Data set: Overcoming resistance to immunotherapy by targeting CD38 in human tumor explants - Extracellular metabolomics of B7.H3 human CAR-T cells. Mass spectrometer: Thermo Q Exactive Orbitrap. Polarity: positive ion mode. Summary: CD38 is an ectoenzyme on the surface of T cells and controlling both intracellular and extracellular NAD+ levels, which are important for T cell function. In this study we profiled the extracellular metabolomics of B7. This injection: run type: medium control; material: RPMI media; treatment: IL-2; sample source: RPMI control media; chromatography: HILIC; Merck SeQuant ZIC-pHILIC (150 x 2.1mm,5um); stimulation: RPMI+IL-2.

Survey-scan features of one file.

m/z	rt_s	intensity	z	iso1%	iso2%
92.110	331	5.2e6	-	-	-
139.119	332	3.0e7	-	-	-
133.099	332	3.8e6	-	-	-
132.097	334	6.3e6	-	-	-
87.100	336	9.5e6	-	-	-
137.046	340	9.0e6	-	-	-
148.061	343	5.7e6	1	6	-
171.113	344	4.7e6	-	-	-
335.106	344	4.5e6	1	18	5
114.066	344	3.7e6	1	4	-
204.123	345	6.1e7	1	10	1
212.095	345	2.2e7	1	8	5
76.076	345	3.0e6	-	-	-
83.060	346	3.0e6	1	7	-
130.087	350	5.1e6	1	10	-
132.098	352	6.2e6	-	-	-
92.110	352	5.2e6	-	-	-
119.090	353	1.6e7	-	-	-
139.119	354	2.3e7	-	-	-
133.099	355	3.3e6	-	-	-
86.097	358	2.4e8	1	6	-
118.081	358	3.3e6	-	-	-
132.106	359	5.8e6	-	-	-
86.097	360	2.5e8	1	5	-
139.119	360	2.6e7	-	-	-
92.110	360	6.0e6	-	-	-
133.099	360	3.6e6	-	-	-
120.091	360	3.2e6	1	13	-
119.090	361	3.6e7	1	2	1
235.165	361	2.4e7	1	10	-
132.097	361	7.3e6	-	-	-
118.082	361	4.9e6	-	-	-
114.066	362	8.4e6	-	-	-
166.086	362	8.0e6	-	-	-
118.090	362	4.1e6	-	-	-
176.140	362	3.9e6	-	-	-
118.086	365	6.8e8	-	-	-
132.109	365	4.2e6	-	-	-
86.097	370	1.0e8	-	-	-
174.124	370	1.0e7	1	7	-
155.054	370	7.7e6	1	5	-
133.072	370	5.4e6	-	-	-
152.054	373	1.1e7	-	-	-
146.060	373	6.7e6	-	-	-
135.028	375	4.2e6	-	-	-
118.065	375	4.1e6	1	11	-
188.071	378	1.7e8	1	12	-
205.097	378	1.4e8	1	12	1
146.060	378	9.4e6	1	9	-
159.092	378	5.9e6	1	10	-
118.065	378	4.7e6	1	9	-
144.081	379	4.7e6	1	13	-
150.059	381	4.0e8	1	0	4
133.032	382	1.0e8	1	6	5
156.072	382	4.0e7	-	-	-
104.053	382	2.6e7	-	-	-
151.062	382	2.2e7	1	8	5
150.052	383	3.0e6	-	-	-
138.049	384	1.3e7	-	-	-
102.055	384	5.4e6	1	5	-
112.051	390	2.0e7	-	-	-
170.118	392	4.3e6	1	13	-
90.091	392	3.1e6	-	-	-
118.086	393	3.8e7	-	-	-
244.093	393	1.4e7	1	10	1
114.066	393	3.8e6	-	-	-
309.127	393	3.1e6	-	-	-
112.051	396	2.3e7	1	5	-
170.118	396	4.6e6	-	-	-
204.135	399	2.6e7	1	8	1
312.111	404	1.1e7	-	-	-
171.113	404	5.5e6	-	-	-
294.101	404	3.3e6	1	13	5
227.087	407	5.1e6	1	5	-
104.071	408	1.8e7	-	-	-
194.103	413	1.3e7	1	7	-
171.113	413	5.1e6	-	-	-
176.092	413	4.7e6	1	8	-
104.071	415	2.8e7	1	5	-
148.097	415	1.6e7	1	7	-
130.086	417	1.1e7	1	6	-
335.106	417	9.0e6	1	16	4
72.081	421	9.1e6	-	-	-
280.139	424	4.8e7	1	12	2
262.129	424	2.4e7	1	13	1
72.081	425	4.8e7	-	-	-
118.086	426	3.9e8	-	-	-
130.050	426	2.6e7	1	5	-
139.050	426	6.1e6	1	7	-
88.076	426	4.4e6	1	6	-
119.016	426	3.4e6	1	7	6
228.098	427	1.0e7	1	9	-
229.118	427	5.6e6	1	9	7
190.108	427	4.8e6	1	8	-
261.145	427	4.5e6	1	14	-
230.114	427	4.0e6	1	9	-
124.087	428	2.6e7	1	7	-
77.091	428	5.5e6	-	-	-
118.082	428	3.4e6	-	-	-
170.093	429	2.1e8	1	8	-
72.081	429	8.6e7	1	5	-
182.048	429	4.5e6	-	-	-
118.086	431	5.5e8	1	6	-
124.100	431	2.4e7	-	-	-
72.081	432	9.0e7	1	5	-
122.084	433	1.0e7	-	-	-
116.071	434	3.8e8	-	-	-
278.123	435	1.2e8	1	12	2
260.113	435	3.5e7	1	13	1
120.066	436	8.2e6	1	5	-
116.037	437	2.9e6	-	-	-
70.065	439	2.9e7	-	-	-
116.066	439	8.4e6	-	-	-
116.064	439	4.6e6	-	-	-
117.074	441	8.7e7	1	2	1
116.071	442	1.5e9	1	6	-
122.084	442	8.1e7	-	-	-
70.065	443	3.2e7	1	6	-
158.093	444	1.0e7	1	7	-
117.068	444	5.7e6	-	-	-
203.139	444	5.6e6	1	12	-
116.076	444	4.8e6	-	-	-
116.038	444	4.0e6	-	-	-
121.081	444	3.0e6	-	-	-
75.076	444	2.9e6	-	-	-
118.075	445	6.5e6	-	-	-
119.049	451	9.0e6	-	-	-
247.093	452	1.2e7	1	11	-
189.124	452	5.4e6	1	11	-
132.102	454	8.6e6	-	-	-
145.100	454	5.2e6	-	-	-
118.065	454	4.8e6	-	-	-
256.093	456	3.2e6	1	11	-
182.081	457	4.4e8	1	9	1
136.076	457	1.2e8	1	8	-
165.055	457	1.1e8	1	10	-
123.044	457	5.0e7	1	7	1
119.049	457	2.5e7	1	8	-
147.044	457	2.4e7	1	10	-
263.076	457	1.5e7	1	11	2
145.100	457	8.0e6	-	-	-
174.085	457	7.8e6	-	-	-
245.066	457	5.7e6	1	11	-
121.065	457	3.6e6	-	-	-
192.109	458	3.5e7	-	-	-
124.087	458	3.2e6	-	-	-
170.093	459	1.0e8	1	8	1
132.102	459	1.2e7	-	-	-
229.155	459	1.1e7	1	12	-
118.065	459	6.4e6	1	9	-
182.074	459	2.9e6	-	-	-
128.071	460	4.7e6	1	6	61
146.081	462	2.7e7	1	7	-
146.118	466	5.5e6	-	-	-
344.134	469	3.4e7	1	16	3
162.113	471	3.5e8	1	8	1
326.123	471	7.9e6	-	-	-
148.043	471	7.8e6	1	6	4
219.098	471	4.2e6	1	9	-
160.133	472	7.2e6	1	8	5
146.118	474	2.4e7	1	8	-
144.102	475	1.6e7	1	8	-
171.113	475	6.9e6	1	10	-
114.092	475	3.1e6	-	-	-
134.081	477	3.8e6	1	7	-
234.077	478	6.3e6	1	8	4
276.144	479	3.3e6	1	12	-
385.150	479	3.2e6	-	-	-
386.146	480	1.3e7	1	15	3
390.106	480	8.3e6	-	-	-
407.076	480	7.5e6	1	15	-
180.087	480	5.4e6	1	6	3
391.102	481	3.2e7	1	14	3
203.053	481	1.6e7	1	7	1
175.108	482	1.5e8	1	8	1
279.101	482	4.5e6	1	11	5
112.076	482	3.0e6	1	9	-
114.091	482	3.0e6	-	-	-
297.094	486	3.8e6	1	13	9
104.071	487	1.6e7	1	5	-
332.095	487	5.5e6	1	14	-
310.113	487	3.0e6	1	16	-
148.097	489	1.4e7	1	7	-
130.086	489	3.6e6	1	7	-
74.097	492	3.9e6	-	-	-
256.082	492	3.5e6	1	16	-
328.106	493	1.4e7	1	12	4
249.108	493	1.0e7	1	11	-
202.083	495	8.4e6	1	8	-
283.140	496	2.9e6	-	-	-
166.054	497	2.2e8	1	5	5
149.027	497	2.5e7	1	6	5
274.092	497	1.7e7	1	12	2
188.035	499	1.2e7	1	5	5
314.085	499	1.0e7	1	13	2
172.067	499	6.0e6	-	-	-
247.129	502	6.6e6	1	11	-
309.042	504	3.7e6	1	6	-
304.087	504	3.0e6	-	-	-
168.077	507	2.3e7	1	8	-
